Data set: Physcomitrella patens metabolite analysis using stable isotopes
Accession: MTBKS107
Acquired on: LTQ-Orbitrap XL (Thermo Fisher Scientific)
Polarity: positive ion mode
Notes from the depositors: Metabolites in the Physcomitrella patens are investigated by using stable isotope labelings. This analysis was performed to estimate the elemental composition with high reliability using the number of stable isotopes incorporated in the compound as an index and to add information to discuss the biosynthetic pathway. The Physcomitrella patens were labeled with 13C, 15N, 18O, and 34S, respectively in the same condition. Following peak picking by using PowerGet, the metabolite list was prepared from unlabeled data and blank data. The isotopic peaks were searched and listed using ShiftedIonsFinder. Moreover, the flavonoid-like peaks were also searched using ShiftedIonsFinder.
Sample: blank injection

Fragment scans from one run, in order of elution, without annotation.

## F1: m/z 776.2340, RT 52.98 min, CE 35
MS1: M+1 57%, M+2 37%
| m/z | rel. int. |
|---|---|
| 265.0723 | 12 |
| 267.0707 | 13 |
| 281.0550 | 73 |
| 325.0190 | 14 |
| 355.1880 | 31 |
| 370.9813 | 46 |
| 429.1956 | 63 |
| 445.0588 | 49 |
| 502.7774 | 85 |
| 518.8591 | 31 |
| 701.3699 | 18 |
| 740.6628 | 100 |
| 757.7018 | 23 |
| 759.3837 | 35 |

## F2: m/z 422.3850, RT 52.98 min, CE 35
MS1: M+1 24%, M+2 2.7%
| m/z | rel. int. |
|---|---|
| 133.1281 | 3 |
| 177.1489 | 3 |
| 195.1386 | 100 |
| 209.1868 | 2 |
| 239.1752 | 19 |
| 240.2480 | 17 |
| 377.0306 | 76 |

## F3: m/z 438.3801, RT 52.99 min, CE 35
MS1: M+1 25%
| m/z | rel. int. |
|---|---|
| 239.1244 | 24 |
| 420.4923 | 13 |
| 421.1198 | 100 |

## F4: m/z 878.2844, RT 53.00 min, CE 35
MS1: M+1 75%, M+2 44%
| m/z | rel. int. |
|---|---|
| 267.0430 | 19 |
| 281.1799 | 34 |
| 341.1339 | 28 |
| 355.0596 | 100 |
| 371.0551 | 34 |
| 428.8723 | 16 |
| 444.9154 | 38 |
| 503.0063 | 11 |
| 576.7061 | 15 |
| 813.5867 | 13 |
| 814.5159 | 49 |
| 831.5500 | 9 |
| 859.4667 | 25 |
| 860.2324 | 17 |

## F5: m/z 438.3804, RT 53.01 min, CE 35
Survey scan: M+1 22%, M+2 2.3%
| m/z | rel. int. |
|---|---|
| 239.1491 | 20 |
| 392.1172 | 3 |
| 421.0743 | 100 |
| 422.2110 | 5 |

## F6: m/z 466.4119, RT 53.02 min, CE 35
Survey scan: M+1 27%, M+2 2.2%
| m/z | rel. int. |
|---|---|
| 239.1569 | 100 |
| 253.1561 | 4 |
| 420.5038 | 4 |
| 421.1290 | 50 |
| 448.3680 | 3 |
| 449.1172 | 4 |

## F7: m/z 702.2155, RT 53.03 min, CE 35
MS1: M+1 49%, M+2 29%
| m/z | rel. int. |
|---|---|
| 207.1755 | 9 |
| 223.1497 | 14 |
| 267.2110 | 15 |
| 281.0694 | 20 |
| 297.1080 | 13 |
| 341.1451 | 24 |
| 355.0571 | 36 |
| 371.0246 | 59 |
| 429.0654 | 100 |
| 444.9022 | 94 |
| 665.9902 | 26 |
| 666.6696 | 43 |
| 683.6208 | 17 |
| 685.0711 | 10 |

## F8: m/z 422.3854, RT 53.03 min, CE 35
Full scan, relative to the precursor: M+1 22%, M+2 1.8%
| m/z | rel. int. |
|---|---|
| 177.0867 | 2 |
| 195.1312 | 100 |
| 209.2144 | 3 |
| 239.1682 | 24 |
| 240.2175 | 19 |
| 376.4571 | 8 |
| 377.1380 | 73 |
| 390.9006 | 2 |
| 404.1405 | 3 |
| 405.0224 | 4 |

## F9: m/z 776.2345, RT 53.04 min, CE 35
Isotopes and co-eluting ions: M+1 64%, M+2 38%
| m/z | rel. int. |
|---|---|
| 281.0407 | 71 |
| 341.0925 | 20 |
| 354.9160 | 22 |
| 370.9185 | 68 |
| 428.9990 | 59 |
| 445.0377 | 45 |
| 502.8846 | 99 |
| 518.8250 | 24 |
| 521.2233 | 15 |
| 701.5872 | 29 |
| 740.3389 | 100 |
| 757.2759 | 30 |
| 758.3143 | 23 |
| 759.5201 | 60 |

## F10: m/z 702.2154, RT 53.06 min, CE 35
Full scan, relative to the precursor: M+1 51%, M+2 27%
| m/z | rel. int. |
|---|---|
| 207.1502 | 10 |
| 223.1142 | 16 |
| 267.0899 | 10 |
| 281.1188 | 21 |
| 296.9474 | 14 |
| 341.1339 | 10 |
| 355.1063 | 29 |
| 370.9269 | 52 |
| 429.0544 | 85 |
| 444.9755 | 100 |
| 518.8786 | 9 |
| 666.5314 | 73 |
| 684.2790 | 8 |
| 685.2407 | 8 |

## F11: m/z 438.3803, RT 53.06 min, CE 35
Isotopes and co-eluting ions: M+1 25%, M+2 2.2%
| m/z | rel. int. |
|---|---|
| 239.2664 | 23 |
| 420.4608 | 10 |
| 421.1452 | 100 |

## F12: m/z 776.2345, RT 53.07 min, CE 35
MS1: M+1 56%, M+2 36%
| m/z | rel. int. |
|---|---|
| 249.0826 | 18 |
| 267.1267 | 22 |
| 281.1658 | 87 |
| 297.0890 | 22 |
| 341.0221 | 17 |
| 355.1435 | 39 |
| 371.0526 | 57 |
| 429.0189 | 72 |
| 445.0405 | 63 |
| 503.0609 | 90 |
| 518.9746 | 17 |
| 740.3525 | 100 |
| 757.4356 | 18 |
| 759.3380 | 33 |

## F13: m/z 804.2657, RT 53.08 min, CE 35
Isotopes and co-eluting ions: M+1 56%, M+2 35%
| m/z | rel. int. |
|---|---|
| 266.9908 | 18 |
| 281.1307 | 52 |
| 325.0778 | 11 |
| 341.1097 | 19 |
| 355.0646 | 24 |
| 370.9990 | 28 |
| 429.0621 | 41 |
| 445.0103 | 23 |
| 502.8562 | 69 |
| 518.9769 | 19 |
| 591.1721 | 100 |
| 740.6429 | 29 |
| 785.7925 | 18 |
| 786.8267 | 16 |

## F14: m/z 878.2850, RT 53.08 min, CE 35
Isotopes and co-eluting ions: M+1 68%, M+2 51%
| m/z | rel. int. |
|---|---|
| 267.0140 | 17 |
| 281.1926 | 21 |
| 341.1069 | 18 |
| 355.1194 | 100 |
| 370.9411 | 16 |
| 415.1440 | 8 |
| 429.1440 | 18 |
| 444.8889 | 29 |
| 503.0293 | 17 |
| 814.2612 | 40 |
| 815.3471 | 9 |
| 842.4152 | 8 |
| 859.5261 | 11 |
| 860.5535 | 22 |

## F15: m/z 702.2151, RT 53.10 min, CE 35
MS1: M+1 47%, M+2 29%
| m/z | rel. int. |
|---|---|
| 207.1205 | 9 |
| 223.1517 | 16 |
| 267.1907 | 9 |
| 281.0585 | 19 |
| 296.9408 | 16 |
| 341.1296 | 10 |
| 355.1320 | 28 |
| 371.0018 | 52 |
| 429.0408 | 79 |
| 444.9412 | 100 |
| 518.7966 | 10 |
| 666.6049 | 72 |
| 682.8990 | 7 |
| 684.9259 | 7 |

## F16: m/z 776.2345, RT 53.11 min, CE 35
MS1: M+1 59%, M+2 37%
| m/z | rel. int. |
|---|---|
| 249.0879 | 20 |
| 281.0424 | 97 |
| 296.9123 | 15 |
| 341.1949 | 31 |
| 355.1210 | 29 |
| 370.9849 | 52 |
| 429.0038 | 62 |
| 445.0831 | 42 |
| 502.8221 | 100 |
| 739.5480 | 19 |
| 740.4975 | 83 |
| 757.5856 | 22 |
| 758.8769 | 16 |
| 759.5975 | 39 |

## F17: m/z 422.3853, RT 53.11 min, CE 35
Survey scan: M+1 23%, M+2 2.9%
| m/z | rel. int. |
|---|---|
| 133.0950 | 3 |
| 177.1439 | 3 |
| 195.2244 | 100 |
| 209.0593 | 3 |
| 239.2419 | 8 |
| 240.2956 | 8 |
| 377.1873 | 77 |
| 391.0720 | 3 |
| 405.0705 | 2 |

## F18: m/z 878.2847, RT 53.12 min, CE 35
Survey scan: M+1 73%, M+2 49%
| m/z | rel. int. |
|---|---|
| 267.0488 | 24 |
| 281.1511 | 49 |
| 341.1793 | 24 |
| 355.1721 | 100 |
| 370.7515 | 13 |
| 428.9945 | 25 |
| 445.0876 | 21 |
| 502.7899 | 19 |
| 576.6296 | 9 |
| 577.6722 | 7 |
| 578.3324 | 18 |
| 814.4586 | 39 |
| 821.6625 | 8 |
| 859.6342 | 13 |

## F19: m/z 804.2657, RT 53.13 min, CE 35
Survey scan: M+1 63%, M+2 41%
| m/z | rel. int. |
|---|---|
| 267.1340 | 12 |
| 281.0608 | 65 |
| 297.1165 | 15 |
| 341.0190 | 13 |
| 355.1146 | 33 |
| 371.0315 | 32 |
| 413.4089 | 31 |
| 428.9971 | 31 |
| 445.1186 | 13 |
| 502.9818 | 50 |
| 518.6873 | 10 |
| 591.2288 | 100 |
| 740.4915 | 23 |
| 785.7016 | 10 |

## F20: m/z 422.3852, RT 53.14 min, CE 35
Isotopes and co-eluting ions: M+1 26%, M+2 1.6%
| m/z | rel. int. |
|---|---|
| 133.0823 | 6 |
| 177.0973 | 3 |
| 195.0926 | 100 |
| 196.2018 | 7 |
| 209.2341 | 3 |
| 239.1924 | 48 |
| 240.1511 | 4 |
| 377.0643 | 82 |
| 378.2047 | 10 |
| 391.0269 | 8 |
| 404.2646 | 3 |
| 405.1007 | 4 |

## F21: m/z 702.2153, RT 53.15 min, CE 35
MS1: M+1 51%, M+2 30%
| m/z | rel. int. |
|---|---|
| 207.0331 | 8 |
| 223.1153 | 11 |
| 267.0576 | 17 |
| 281.0506 | 13 |
| 296.9943 | 14 |
| 341.0802 | 17 |
| 355.1900 | 32 |
| 371.0864 | 35 |
| 428.9940 | 100 |
| 445.0138 | 87 |
| 665.4525 | 9 |
| 666.5016 | 69 |
| 683.7319 | 15 |
| 684.5537 | 9 |

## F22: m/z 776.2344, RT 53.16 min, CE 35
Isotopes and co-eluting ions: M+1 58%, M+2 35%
| m/z | rel. int. |
|---|---|
| 267.1163 | 21 |
| 281.1286 | 100 |
| 341.2066 | 30 |
| 355.1825 | 37 |
| 370.9261 | 61 |
| 429.0035 | 81 |
| 444.9858 | 46 |
| 502.8471 | 100 |
| 519.0492 | 29 |
| 739.5502 | 15 |
| 740.6842 | 89 |
| 757.6447 | 35 |
| 759.0478 | 35 |
| 759.8932 | 15 |

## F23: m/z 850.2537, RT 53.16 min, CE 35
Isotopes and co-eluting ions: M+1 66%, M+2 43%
| m/z | rel. int. |
|---|---|
| 267.0774 | 13 |
| 281.0675 | 27 |
| 341.1364 | 19 |
| 355.1443 | 100 |
| 371.0051 | 28 |
| 429.0067 | 17 |
| 444.9818 | 24 |
| 502.8801 | 22 |
| 635.1465 | 20 |
| 636.3102 | 19 |
| 814.2574 | 64 |
| 814.9642 | 14 |
| 831.9798 | 12 |
| 833.3805 | 15 |

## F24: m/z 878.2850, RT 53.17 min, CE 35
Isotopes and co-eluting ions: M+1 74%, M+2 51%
| m/z | rel. int. |
|---|---|
| 267.1089 | 16 |
| 281.1610 | 43 |
| 324.9939 | 17 |
| 341.2170 | 20 |
| 355.1381 | 100 |
| 371.0391 | 38 |
| 429.0107 | 35 |
| 444.9609 | 28 |
| 502.8963 | 43 |
| 576.5963 | 17 |
| 578.5601 | 10 |
| 814.4147 | 28 |
| 815.0265 | 15 |
| 859.4932 | 15 |

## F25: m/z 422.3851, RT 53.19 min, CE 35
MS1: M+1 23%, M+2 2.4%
| m/z | rel. int. |
|---|---|
| 133.1274 | 4 |
| 177.1266 | 3 |
| 195.1232 | 100 |
| 196.2175 | 6 |
| 239.1860 | 23 |
| 240.1032 | 3 |
| 377.0541 | 85 |
| 378.0812 | 13 |
| 391.1170 | 7 |
| 404.3336 | 3 |
| 405.1895 | 3 |

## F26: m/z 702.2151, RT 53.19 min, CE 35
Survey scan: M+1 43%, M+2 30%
| m/z | rel. int. |
|---|---|
| 207.1264 | 10 |
| 223.0216 | 13 |
| 267.0768 | 14 |
| 281.0363 | 21 |
| 297.0245 | 14 |
| 340.9811 | 15 |
| 355.0283 | 28 |
| 371.0203 | 50 |
| 428.9977 | 100 |
| 444.9560 | 69 |
| 666.5098 | 51 |
| 683.2744 | 17 |
| 683.9763 | 9 |
| 684.7787 | 12 |

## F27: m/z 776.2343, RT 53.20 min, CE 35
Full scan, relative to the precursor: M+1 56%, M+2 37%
| m/z | rel. int. |
|---|---|
| 267.1099 | 18 |
| 281.0979 | 55 |
| 341.1433 | 17 |
| 355.0974 | 41 |
| 371.0561 | 40 |
| 429.0204 | 36 |
| 445.0992 | 42 |
| 502.8923 | 100 |
| 739.8068 | 21 |
| 740.4196 | 61 |
| 741.0215 | 13 |
| 757.3905 | 12 |
| 758.3671 | 16 |
| 759.4478 | 42 |

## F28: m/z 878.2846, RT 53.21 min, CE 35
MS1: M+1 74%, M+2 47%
| m/z | rel. int. |
|---|---|
| 266.9883 | 15 |
| 281.2460 | 40 |
| 341.2521 | 26 |
| 355.0988 | 100 |
| 371.1335 | 12 |
| 428.9089 | 30 |
| 444.9144 | 41 |
| 502.9114 | 24 |
| 578.5446 | 23 |
| 813.6636 | 14 |
| 814.6304 | 30 |
| 817.5663 | 11 |
| 831.7209 | 11 |
| 859.5307 | 26 |

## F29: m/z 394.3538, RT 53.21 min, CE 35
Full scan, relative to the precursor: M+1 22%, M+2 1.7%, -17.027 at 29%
| m/z | rel. int. |
|---|---|
| 195.2043 | 4 |
| 377.0266 | 100 |

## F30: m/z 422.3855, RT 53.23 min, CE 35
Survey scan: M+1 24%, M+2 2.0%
| m/z | rel. int. |
|---|---|
| 177.1090 | 3 |
| 195.1382 | 100 |
| 196.1540 | 6 |
| 239.1946 | 15 |
| 340.3326 | 5 |
| 377.0794 | 84 |
| 378.1050 | 14 |
| 390.9559 | 12 |
| 405.0072 | 6 |

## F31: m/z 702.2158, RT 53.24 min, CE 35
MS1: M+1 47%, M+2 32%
| m/z | rel. int. |
|---|---|
| 223.1098 | 13 |
| 267.1463 | 15 |
| 281.1562 | 18 |
| 297.1161 | 12 |
| 341.1855 | 20 |
| 355.0468 | 36 |
| 370.9449 | 40 |
| 428.9634 | 100 |
| 445.0129 | 90 |
| 518.7327 | 9 |
| 665.8401 | 26 |
| 666.7256 | 51 |
| 683.6216 | 21 |
| 684.7118 | 20 |

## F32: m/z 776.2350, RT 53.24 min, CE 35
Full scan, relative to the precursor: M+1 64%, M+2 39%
| m/z | rel. int. |
|---|---|
| 267.1208 | 17 |
| 281.0594 | 100 |
| 341.1794 | 49 |
| 355.1300 | 35 |
| 371.0735 | 45 |
| 429.0549 | 67 |
| 445.0192 | 50 |
| 502.9448 | 82 |
| 701.3919 | 19 |
| 739.7418 | 26 |
| 740.5666 | 67 |
| 757.8105 | 21 |
| 758.7444 | 36 |
| 759.5477 | 40 |

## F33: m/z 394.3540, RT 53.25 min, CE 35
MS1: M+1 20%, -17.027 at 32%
| m/z | rel. int. |
|---|---|
| 195.0935 | 3 |
| 376.4372 | 18 |
| 377.1371 | 100 |

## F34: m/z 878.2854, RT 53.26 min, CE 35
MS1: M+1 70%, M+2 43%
| m/z | rel. int. |
|---|---|
| 281.2055 | 43 |
| 325.1223 | 10 |
| 341.0360 | 23 |
| 355.1557 | 100 |
| 371.0655 | 24 |
| 429.0016 | 28 |
| 444.8826 | 20 |
| 502.8796 | 23 |
| 576.9713 | 12 |
| 578.3740 | 15 |
| 814.0224 | 15 |
| 814.7025 | 26 |
| 859.5858 | 15 |
| 860.8117 | 18 |

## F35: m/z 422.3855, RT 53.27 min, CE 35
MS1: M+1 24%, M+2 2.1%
| m/z | rel. int. |
|---|---|
| 177.0974 | 2 |
| 195.1363 | 100 |
| 196.1951 | 6 |
| 239.2431 | 15 |
| 340.4082 | 7 |
| 377.1397 | 81 |
| 378.1259 | 13 |
| 390.9292 | 20 |
| 403.2403 | 5 |
| 404.1841 | 3 |
| 405.1439 | 7 |

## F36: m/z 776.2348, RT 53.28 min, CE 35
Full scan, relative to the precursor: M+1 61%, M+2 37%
| m/z | rel. int. |
|---|---|
| 267.1466 | 26 |
| 281.1969 | 100 |
| 355.0344 | 21 |
| 370.8449 | 55 |
| 428.9626 | 58 |
| 444.9536 | 58 |
| 502.8917 | 97 |
| 521.3693 | 26 |
| 561.3834 | 17 |
| 740.1250 | 54 |
| 740.8759 | 53 |
| 757.3611 | 21 |
| 758.3615 | 28 |
| 759.3284 | 44 |

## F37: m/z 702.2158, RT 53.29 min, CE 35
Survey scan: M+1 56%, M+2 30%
| m/z | rel. int. |
|---|---|
| 223.0904 | 14 |
| 281.0919 | 21 |
| 296.8659 | 12 |
| 341.0657 | 23 |
| 355.1207 | 46 |
| 371.1018 | 50 |
| 429.2001 | 78 |
| 444.9538 | 100 |
| 518.8459 | 13 |
| 650.3956 | 11 |
| 665.9623 | 11 |
| 666.5972 | 89 |
| 683.4317 | 24 |
| 684.5611 | 15 |

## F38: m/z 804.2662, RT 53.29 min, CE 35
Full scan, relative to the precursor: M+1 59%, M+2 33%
| m/z | rel. int. |
|---|---|
| 281.1158 | 53 |
| 341.0668 | 12 |
| 355.0890 | 14 |
| 371.0316 | 20 |
| 413.3470 | 100 |
| 429.1281 | 20 |
| 444.9462 | 9 |
| 502.9134 | 31 |
| 518.7186 | 9 |
| 591.1315 | 58 |
| 683.6371 | 6 |
| 739.9925 | 9 |
| 740.9050 | 11 |
| 786.5660 | 10 |

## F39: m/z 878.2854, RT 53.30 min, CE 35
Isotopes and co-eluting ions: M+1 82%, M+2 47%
| m/z | rel. int. |
|---|---|
| 267.1543 | 26 |
| 281.1635 | 28 |
| 324.9616 | 8 |
| 341.1929 | 11 |
| 355.1718 | 100 |
| 370.8060 | 18 |
| 429.2103 | 19 |
| 445.0426 | 23 |
| 503.0209 | 16 |
| 576.9605 | 12 |
| 578.0254 | 13 |
| 789.7674 | 10 |
| 814.2281 | 45 |
| 859.9384 | 31 |

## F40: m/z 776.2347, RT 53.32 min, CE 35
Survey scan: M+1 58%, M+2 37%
| m/z | rel. int. |
|---|---|
| 267.1423 | 17 |
| 281.1191 | 72 |
| 296.9679 | 14 |
| 341.1423 | 17 |
| 355.0971 | 28 |
| 371.0262 | 49 |
| 428.9855 | 53 |
| 444.9338 | 37 |
| 502.8737 | 86 |
| 518.8106 | 25 |
| 739.3879 | 11 |
| 740.4956 | 100 |
| 757.3978 | 7 |
| 758.4547 | 16 |

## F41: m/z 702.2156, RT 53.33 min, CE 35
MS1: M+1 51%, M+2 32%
| m/z | rel. int. |
|---|---|
| 223.1048 | 15 |
| 267.1097 | 23 |
| 281.1269 | 26 |
| 297.1071 | 11 |
| 341.1142 | 24 |
| 355.0803 | 28 |
| 370.9992 | 50 |
| 429.0175 | 100 |
| 445.0418 | 93 |
| 666.0236 | 14 |
| 666.7115 | 73 |
| 683.5072 | 25 |
| 684.4335 | 18 |
| 685.3513 | 14 |

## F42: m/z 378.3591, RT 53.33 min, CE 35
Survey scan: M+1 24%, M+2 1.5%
| m/z | rel. int. |
|---|---|
| 132.9984 | 5 |
| 151.1126 | 100 |
| 195.1284 | 15 |
| 196.1406 | 8 |
| 332.3167 | 9 |
| 332.9900 | 32 |
| 360.3971 | 4 |
| 361.1981 | 5 |

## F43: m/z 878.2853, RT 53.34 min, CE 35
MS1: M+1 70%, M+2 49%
| m/z | rel. int. |
|---|---|
| 266.9596 | 12 |
| 281.1925 | 54 |
| 340.9883 | 18 |
| 354.9961 | 100 |
| 371.1047 | 16 |
| 429.2181 | 22 |
| 445.0358 | 17 |
| 502.9297 | 17 |
| 576.5399 | 13 |
| 578.6462 | 15 |
| 813.9692 | 24 |
| 814.6666 | 33 |
| 860.2086 | 22 |
| 861.2779 | 13 |

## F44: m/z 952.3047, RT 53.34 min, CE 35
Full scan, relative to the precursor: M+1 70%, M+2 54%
| m/z | rel. int. |
|---|---|
| 281.0369 | 13 |
| 325.1113 | 26 |
| 341.2740 | 32 |
| 355.0927 | 34 |
| 371.1462 | 13 |
| 429.0613 | 100 |
| 444.9975 | 42 |
| 597.3370 | 9 |
| 700.2197 | 8 |
| 870.7391 | 9 |
| 888.1819 | 10 |
| 888.9046 | 11 |
| 933.4958 | 11 |
| 934.5398 | 28 |

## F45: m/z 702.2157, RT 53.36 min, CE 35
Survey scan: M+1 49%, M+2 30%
| m/z | rel. int. |
|---|---|
| 223.1018 | 13 |
| 267.1498 | 12 |
| 281.1295 | 19 |
| 297.0537 | 16 |
| 341.0623 | 9 |
| 355.0728 | 26 |
| 371.0579 | 51 |
| 428.9749 | 81 |
| 444.8461 | 100 |
| 518.9182 | 8 |
| 666.3959 | 71 |
| 683.0611 | 10 |
| 684.1740 | 8 |
| 685.1551 | 11 |

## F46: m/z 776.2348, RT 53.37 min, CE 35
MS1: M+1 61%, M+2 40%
| m/z | rel. int. |
|---|---|
| 281.1280 | 96 |
| 325.1047 | 16 |
| 340.9754 | 36 |
| 355.0777 | 37 |
| 370.9009 | 74 |
| 429.0686 | 57 |
| 444.9996 | 54 |
| 502.9520 | 100 |
| 518.7964 | 27 |
| 715.6755 | 17 |
| 739.8643 | 25 |
| 740.5032 | 99 |
| 757.7301 | 43 |
| 759.2621 | 54 |

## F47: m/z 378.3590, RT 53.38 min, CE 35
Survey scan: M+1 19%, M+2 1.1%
| m/z | rel. int. |
|---|---|
| 133.0761 | 4 |
| 151.0908 | 100 |
| 195.1536 | 8 |
| 196.1436 | 4 |
| 332.8533 | 44 |
| 360.3425 | 3 |
| 361.1344 | 5 |

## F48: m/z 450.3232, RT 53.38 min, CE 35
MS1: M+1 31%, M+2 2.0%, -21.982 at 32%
| m/z | rel. int. |
|---|---|
| 127.0955 | 18 |
| 149.0836 | 25 |
| 163.1727 | 19 |
| 191.1314 | 43 |
| 209.1701 | 100 |
| 278.7144 | 15 |
| 279.3156 | 10 |
| 368.4007 | 9 |
| 369.3854 | 11 |
| 387.0597 | 18 |
| 404.3635 | 21 |
| 405.1477 | 36 |
| 431.9213 | 14 |
| 433.2287 | 15 |

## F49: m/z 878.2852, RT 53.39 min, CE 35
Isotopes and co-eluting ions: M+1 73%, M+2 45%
| m/z | rel. int. |
|---|---|
| 266.9778 | 14 |
| 281.1343 | 28 |
| 325.2181 | 11 |
| 341.1335 | 14 |
| 355.1349 | 100 |
| 370.8962 | 47 |
| 428.8865 | 30 |
| 444.9061 | 44 |
| 502.8730 | 17 |
| 518.7181 | 11 |
| 578.5635 | 12 |
| 814.0969 | 40 |
| 814.7684 | 12 |
| 817.6120 | 13 |

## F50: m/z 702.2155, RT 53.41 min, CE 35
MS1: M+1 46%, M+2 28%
| m/z | rel. int. |
|---|---|
| 223.1568 | 16 |
| 267.0985 | 10 |
| 281.1045 | 21 |
| 296.9518 | 13 |
| 341.1613 | 13 |
| 355.0799 | 32 |
| 371.0384 | 51 |
| 429.0265 | 80 |
| 444.9199 | 100 |
| 650.5624 | 10 |
| 665.4117 | 10 |
| 666.4702 | 73 |
| 683.4567 | 8 |
| 684.4398 | 9 |

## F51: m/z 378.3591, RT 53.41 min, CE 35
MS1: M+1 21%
| m/z | rel. int. |
|---|---|
| 133.1551 | 5 |
| 151.1027 | 100 |
| 195.1790 | 6 |
| 332.8842 | 35 |
| 361.3155 | 3 |

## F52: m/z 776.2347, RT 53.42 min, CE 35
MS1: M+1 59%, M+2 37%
| m/z | rel. int. |
|---|---|
| 267.0902 | 19 |
| 281.1359 | 71 |
| 341.1683 | 21 |
| 355.2345 | 40 |
| 371.0023 | 42 |
| 429.0842 | 62 |
| 444.9423 | 37 |
| 502.9814 | 80 |
| 518.8218 | 21 |
| 739.5236 | 18 |
| 740.4061 | 100 |
| 757.4825 | 30 |
| 758.5069 | 36 |
| 759.4570 | 49 |

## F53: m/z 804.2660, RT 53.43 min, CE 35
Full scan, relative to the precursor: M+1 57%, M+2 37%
| m/z | rel. int. |
|---|---|
| 281.1080 | 100 |
| 296.9152 | 17 |
| 341.0898 | 30 |
| 355.1906 | 34 |
| 371.1106 | 27 |
| 413.4205 | 56 |
| 429.1137 | 41 |
| 444.8686 | 18 |
| 502.8993 | 84 |
| 591.2656 | 47 |
| 740.1782 | 29 |
| 741.0131 | 17 |
| 785.5868 | 15 |
| 786.4503 | 13 |

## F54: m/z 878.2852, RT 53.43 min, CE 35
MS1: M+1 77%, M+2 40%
| m/z | rel. int. |
|---|---|
| 267.1225 | 32 |
| 281.0985 | 27 |
| 296.7952 | 10 |
| 355.1045 | 100 |
| 371.0516 | 39 |
| 428.9786 | 18 |
| 445.0624 | 23 |
| 502.9933 | 34 |
| 577.5989 | 14 |
| 578.5562 | 14 |
| 814.1207 | 43 |
| 814.8952 | 30 |
| 859.2640 | 9 |
| 860.5107 | 13 |

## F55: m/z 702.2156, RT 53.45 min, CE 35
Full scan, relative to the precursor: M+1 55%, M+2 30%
| m/z | rel. int. |
|---|---|
| 207.2005 | 8 |
| 223.1507 | 15 |
| 267.1047 | 10 |
| 281.1767 | 19 |
| 296.9898 | 18 |
| 341.1496 | 12 |
| 355.1149 | 28 |
| 371.1434 | 48 |
| 429.0051 | 81 |
| 444.8992 | 100 |
| 518.8588 | 9 |
| 665.7182 | 8 |
| 666.5168 | 70 |
| 683.4571 | 10 |

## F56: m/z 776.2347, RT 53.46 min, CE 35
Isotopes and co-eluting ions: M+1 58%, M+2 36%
| m/z | rel. int. |
|---|---|
| 267.0636 | 19 |
| 281.1712 | 65 |
| 341.1323 | 28 |
| 355.1500 | 37 |
| 371.0411 | 49 |
| 429.0693 | 65 |
| 444.7868 | 39 |
| 502.9713 | 100 |
| 518.7195 | 31 |
| 701.1467 | 20 |
| 740.0631 | 74 |
| 740.8150 | 53 |
| 757.7193 | 32 |
| 759.5113 | 57 |

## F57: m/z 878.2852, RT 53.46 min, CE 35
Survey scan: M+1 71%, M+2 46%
| m/z | rel. int. |
|---|---|
| 251.1698 | 9 |
| 267.0746 | 13 |
| 281.2660 | 33 |
| 325.1751 | 13 |
| 341.1165 | 19 |
| 355.1063 | 100 |
| 370.9906 | 19 |
| 429.0804 | 15 |
| 444.9912 | 15 |
| 502.8129 | 23 |
| 576.4872 | 11 |
| 578.5792 | 11 |
| 814.1003 | 45 |
| 814.9372 | 12 |

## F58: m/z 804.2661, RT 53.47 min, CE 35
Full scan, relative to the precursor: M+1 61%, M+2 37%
| m/z | rel. int. |
|---|---|
| 267.1548 | 23 |
| 281.1020 | 77 |
| 297.0429 | 15 |
| 340.9955 | 36 |
| 355.1854 | 29 |
| 371.0444 | 46 |
| 413.3667 | 39 |
| 429.1337 | 44 |
| 444.9678 | 27 |
| 502.8553 | 100 |
| 591.3727 | 45 |
| 740.4024 | 40 |
| 785.5995 | 18 |
| 786.8934 | 27 |

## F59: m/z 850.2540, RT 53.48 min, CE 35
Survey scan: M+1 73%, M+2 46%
| m/z | rel. int. |
|---|---|
| 267.0764 | 16 |
| 281.1601 | 35 |
| 341.0167 | 15 |
| 355.1483 | 100 |
| 429.0867 | 24 |
| 444.9014 | 25 |
| 502.9471 | 24 |
| 635.3203 | 21 |
| 636.3686 | 42 |
| 786.6056 | 14 |
| 813.7275 | 26 |
| 814.6703 | 48 |
| 831.9133 | 24 |
| 833.4821 | 20 |

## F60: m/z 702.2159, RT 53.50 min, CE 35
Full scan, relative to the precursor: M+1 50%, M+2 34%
| m/z | rel. int. |
|---|---|
| 207.0828 | 8 |
| 223.1637 | 17 |
| 267.1864 | 10 |
| 281.1690 | 19 |
| 296.9368 | 17 |
| 341.0047 | 10 |
| 355.0676 | 32 |
| 370.9420 | 56 |
| 428.9734 | 90 |
| 444.9291 | 100 |
| 518.8166 | 9 |
| 665.9122 | 12 |
| 666.6331 | 65 |
| 683.3701 | 9 |
